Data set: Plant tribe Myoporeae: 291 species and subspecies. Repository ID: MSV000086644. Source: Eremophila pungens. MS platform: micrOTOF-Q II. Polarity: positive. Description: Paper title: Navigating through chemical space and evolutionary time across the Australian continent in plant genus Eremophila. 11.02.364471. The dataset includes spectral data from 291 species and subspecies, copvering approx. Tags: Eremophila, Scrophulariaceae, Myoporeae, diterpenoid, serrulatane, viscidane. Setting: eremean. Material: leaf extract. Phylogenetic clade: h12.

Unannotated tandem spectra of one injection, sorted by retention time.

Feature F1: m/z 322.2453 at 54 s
High (>33%): 84.0810, 100.0751, 110.0973. Mid (8-33%): 70.0655, 86.0968, 98.0938, 115.0844, 124.1108, 136.0748, 136.1154, 141.1378, 154.1214, 155.1199, 156.1344, 169.1342, 194.1586, 196.1697, 204.1381, 222.1499, 224.1737, 322.2451. Low (<8%): 72.0802, 105.0725, 152.1088, 154.0835, 176.1476, 183.1457, 253.1813.

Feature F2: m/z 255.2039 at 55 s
High (>33%): 72.0799. Mid (8-33%): 70.0613, 79.0520, 81.0699, 83.0527, 105.0680, 107.0858. Low (<8%): 69.0754, 80.0701, 93.0706, 102.0777, 109.1000, 198.1854, 212.1343.

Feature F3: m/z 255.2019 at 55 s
High (>33%): 72.0805. Mid (8-33%): 79.0548, 107.0863. Low (<8%): 67.0534, 70.0648, 77.0396, 81.0720, 91.0514, 108.0913, 109.1023, 121.1035, 123.1169, 125.0975, 166.1192, 195.0512, 253.2109.

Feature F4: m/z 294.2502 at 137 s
High (>33%): 70.0632, 100.0760, 178.1604. Mid (8-33%): 67.0530, 72.0801, 84.0800, 109.1001, 110.0964, 155.1164, 171.1559, 179.1563, 206.1522. Low (<8%): 81.0692, 101.0739, 120.0763, 136.1071, 169.1317, 172.1495, 213.0459.

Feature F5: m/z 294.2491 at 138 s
High (>33%): 100.0756, 178.1588. Mid (8-33%): 67.0539, 70.0648, 79.0527, 81.0709, 84.0808, 109.1025, 110.0978, 155.1151, 171.1533, 206.1553. Low (<8%): 72.0825, 112.1144, 113.0712, 120.0775, 122.0939, 147.0356, 179.1675.

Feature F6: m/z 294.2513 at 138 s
High (>33%): 100.0765, 178.1588. Mid (8-33%): 67.0532, 70.0658, 72.0818, 81.0708, 84.0810, 109.1018, 110.0938, 155.1142, 171.1471, 179.1637, 206.1546. Low (<8%): 72.0460, 98.1166, 101.0765, 107.0836, 136.1137, 172.1482, 277.2351, 294.2485.

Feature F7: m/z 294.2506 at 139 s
High (>33%): 70.0651, 100.0763, 178.1590. Mid (8-33%): 67.0542, 72.0801, 81.0695, 110.0990, 155.1149, 171.1516, 179.1600, 206.1565. Low (<8%): 72.0441, 84.0772, 96.0782, 101.0845, 109.0984, 136.1280, 137.1037, 148.1070, 149.0899, 159.0755, 169.1363, 276.2168, 277.2245.

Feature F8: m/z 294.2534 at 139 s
High (>33%): 70.0644, 100.0754, 178.1583. Mid (8-33%): 67.0527, 72.0807, 81.0703, 101.0789, 109.1005, 110.0971, 112.1115, 155.1166, 171.1485, 179.1635, 206.1533, 207.1541. Low (<8%): 71.0668, 79.0543, 84.0803, 107.0928, 135.1008, 169.1362, 170.1265.

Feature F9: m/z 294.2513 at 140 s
High (>33%): 100.0759, 178.1586. Mid (8-33%): 67.0545, 70.0655, 72.0810, 81.0678, 109.1007, 110.0952, 155.1172, 171.1492, 206.1560. Low (<8%): 84.0814, 98.0931, 101.0806, 120.0811, 123.1114, 136.1092, 169.1296, 179.1682.

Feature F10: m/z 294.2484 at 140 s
High (>33%): 70.0654, 100.0754, 178.1570. Mid (8-33%): 67.0566, 72.0796, 79.0513, 81.0698, 109.1000, 110.0946, 155.1194, 171.1490, 179.1626, 206.1554. Low (<8%): 72.0436, 84.0797, 101.0772, 107.0847, 135.1059, 277.2276.

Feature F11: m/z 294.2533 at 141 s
High (>33%): 70.0640, 100.0770, 178.1578. Mid (8-33%): 67.0554, 72.0451, 72.0776, 81.0683, 109.0998, 110.0947, 155.1163, 171.1486, 179.1597, 206.1577. Low (<8%): 98.0952, 101.0771, 107.0941, 110.1398, 112.1097, 169.1308, 180.1754.

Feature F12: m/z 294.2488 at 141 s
High (>33%): 70.0648, 100.0757, 178.1575. Mid (8-33%): 67.0567, 72.0804, 81.0673, 109.1001, 110.0952, 112.1101, 155.1178, 171.1513, 179.1587, 206.1532. Low (<8%): 71.0649, 79.0542, 82.0732, 84.0806, 91.0653, 98.0931, 101.0753, 107.0825, 133.1004, 136.1209, 156.1302, 172.1481, 235.2069, 277.2306.

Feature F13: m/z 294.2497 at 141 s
High (>33%): 70.0645, 100.0755, 178.1581. Mid (8-33%): 67.0535, 72.0806, 81.0681, 101.0803, 109.1017, 110.0956, 155.1189, 171.1495, 206.1533. Low (<8%): 72.0440, 79.0533, 84.0789, 107.0897, 133.1033, 179.1638.

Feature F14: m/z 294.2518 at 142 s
High (>33%): 100.0758, 178.1597. Mid (8-33%): 67.0553, 70.0659, 72.0798, 101.0775, 107.0831, 109.0996, 110.1005, 148.1098, 155.1165, 171.1496, 179.1655, 206.1562. Low (<8%): 68.0588, 71.0677, 79.0542, 81.0701, 84.0841, 98.0949, 121.1033, 136.1096.

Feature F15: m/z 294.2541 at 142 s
High (>33%): 70.0642, 100.0750, 178.1601. Mid (8-33%): 67.0536, 72.0818, 81.0685, 109.1044, 110.0962, 155.1190, 171.1477, 179.1648, 206.1531. Low (<8%): 71.0643, 93.0683, 111.1006, 129.1353, 169.1309, 172.1513, 180.1739, 277.2307.

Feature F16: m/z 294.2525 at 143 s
High (>33%): 70.0647, 100.0756, 178.1606. Mid (8-33%): 67.0534, 72.0801, 109.1024, 110.0964, 155.1182, 171.1464, 179.1613, 206.1509, 207.1564. Low (<8%): 72.0436, 79.0528, 81.0694, 101.0719, 107.0855, 120.0782, 156.1293, 169.1322, 172.1785, 180.0881, 277.2391.

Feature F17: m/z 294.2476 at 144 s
High (>33%): 70.0633, 100.0765, 178.1582. Mid (8-33%): 67.0534, 72.0807, 81.0656, 109.0998, 110.0957, 155.1181, 171.1477, 179.1664, 206.1519, 277.2246. Low (<8%): 79.0579, 107.0834, 111.1015, 112.1116, 121.0903, 140.1006, 156.1248, 175.1402, 207.1536.

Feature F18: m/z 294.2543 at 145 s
High (>33%): 70.0646, 100.0749, 178.1602. Mid (8-33%): 67.0537, 72.0791, 109.0994, 110.0965, 155.1183, 171.1473, 179.1626, 206.1575. Low (<8%): 72.0434, 79.0528, 81.0711, 84.0826, 101.0790, 121.1059, 125.0352, 134.0952, 149.1494, 207.1703, 216.1107, 278.2297.

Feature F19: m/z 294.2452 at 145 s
High (>33%): 70.0646, 100.0751, 178.1573. Mid (8-33%): 67.0560, 72.0809, 81.0690, 109.0993, 110.0986, 155.1176, 171.1496, 179.1626, 206.1543, 206.1836. Low (<8%): 72.0426, 79.0565, 84.0778, 98.0936, 101.0772, 113.0697, 134.0890, 149.0978, 169.1348, 207.1678, 276.2670.

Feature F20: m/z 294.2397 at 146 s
High (>33%): 70.0648, 100.0761, 178.1592. Mid (8-33%): 67.0545, 72.0799, 81.0672, 107.0796, 109.1004, 110.0970, 112.1085, 155.1194, 171.1470, 179.1604, 206.1509. Low (<8%): 72.0417, 98.0992, 101.0767, 121.0920, 136.1145, 137.1072, 169.1426, 235.1991.

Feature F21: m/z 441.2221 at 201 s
High (>33%): 113.0710. Mid (8-33%): 95.0610, 441.2179. Low (<8%): 114.0689, 149.0932.

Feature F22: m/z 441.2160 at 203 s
High (>33%): 113.0710. Mid (8-33%): 95.0607. Low (<8%): 81.0675, 114.0749, 167.1075, 177.0588.

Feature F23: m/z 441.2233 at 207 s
High (>33%): 113.0709. Mid (8-33%): 95.0592, 441.2237. Low (<8%): 114.0674, 149.0977, 293.1333.

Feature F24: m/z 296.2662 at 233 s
High (>33%): 100.0750, 180.1736. Mid (8-33%): 70.0656, 72.0417, 155.1180, 171.1498, 181.1742, 208.1707. Low (<8%): 72.0844, 101.0762, 110.0990, 279.3061.

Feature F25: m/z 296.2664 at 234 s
High (>33%): 100.0745, 180.1752. Mid (8-33%): 110.0964, 155.1189, 171.1476, 208.1687. Low (<8%): 70.0655, 72.0812, 112.1129, 169.1320, 175.0825, 181.1772, 296.2693.

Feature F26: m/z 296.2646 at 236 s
High (>33%): 100.0758, 180.1746. Mid (8-33%): 72.0805, 110.0968, 155.1154, 171.1495, 181.1736, 208.1700. Low (<8%): 69.0711, 70.0627, 72.0407, 101.0826, 113.0724, 278.2555.

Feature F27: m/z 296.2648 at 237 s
High (>33%): 100.0757, 180.1747. Mid (8-33%): 110.0954, 155.1173, 181.1766, 208.1690. Low (<8%): 69.0636, 72.0804, 98.1007, 101.0774, 113.0767, 169.1329, 171.1489, 182.1811, 225.2391, 235.1180, 296.2664.

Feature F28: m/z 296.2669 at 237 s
High (>33%): 100.0758, 180.1760. Mid (8-33%): 72.0805, 110.0969, 155.1189, 171.1473, 181.1767, 208.1666. Low (<8%): 69.0699, 70.0665, 84.0868, 101.0808, 108.1199, 109.0985, 111.0982, 127.1322, 156.1136, 172.1456, 210.2112, 279.2452.

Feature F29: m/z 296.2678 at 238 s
High (>33%): 100.0763, 180.1758. Mid (8-33%): 72.0794, 110.0960, 155.1178, 171.1441, 181.1781, 208.1701. Low (<8%): 70.0654, 71.0831, 72.0408, 83.0423, 84.0798, 95.0441, 101.0797, 151.1120, 170.1575, 210.1779, 280.2762.

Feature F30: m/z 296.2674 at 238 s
High (>33%): 100.0764, 180.1749. Mid (8-33%): 110.0947, 155.1152, 181.1797, 208.1669. Low (<8%): 70.0643, 72.0438, 72.0818, 84.0795, 171.1482, 279.2632.
